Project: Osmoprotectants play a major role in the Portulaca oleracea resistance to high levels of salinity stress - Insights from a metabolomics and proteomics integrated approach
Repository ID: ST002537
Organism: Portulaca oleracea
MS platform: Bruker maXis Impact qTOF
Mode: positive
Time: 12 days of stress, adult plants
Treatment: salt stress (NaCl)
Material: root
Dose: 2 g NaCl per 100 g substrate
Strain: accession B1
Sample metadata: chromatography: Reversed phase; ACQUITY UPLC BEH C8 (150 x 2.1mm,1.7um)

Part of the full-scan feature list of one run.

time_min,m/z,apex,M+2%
17.26,693.5,9.5e2,-
17.26,293.2,1.2e3,-
17.27,307.2,2.3e3,-
17.28,489.8,1.0e3,-
17.29,289.2,2.6e3,-
17.29,759.2,1.1e3,-
17.30,327.2,1.4e3,-
17.30,922.9,1.3e3,-
17.31,797.7,9.2e2,-
17.31,926.8,8.9e2,-
17.31,810.1,8.4e2,-
17.31,294.9,2.5e3,-
17.31,1042.2,9.6e2,-
17.32,378.9,9.8e2,-
17.33,285.0,9.7e2,-
17.35,884.7,1.2e3,-
17.35,810.7,1.2e3,-
17.35,301.1,1.0e3,-
17.35,720.2,9.7e2,-
17.36,327.2,1.2e3,-
17.36,293.2,1.6e3,-
17.37,345.1,1.8e3,-
17.38,862.8,2.1e3,-
17.38,883.7,1.3e3,-
17.38,327.0,1.2e3,-
17.39,778.2,1.1e3,-
17.39,955.2,9.5e2,-
17.40,369.3,1.1e3,-
17.41,482.4,1.1e3,-
17.42,664.5,9.6e2,-
17.43,867.6,1.0e3,-
17.45,471.8,1.0e3,-
17.45,681.5,8.7e2,-
17.45,777.9,8.6e2,-
17.46,362.9,1.4e3,-
17.46,430.9,1.0e3,-
17.46,926.2,8.3e2,-
17.47,327.2,1.0e3,-
17.47,894.3,8.2e2,-
17.48,829.7,1.0e3,-
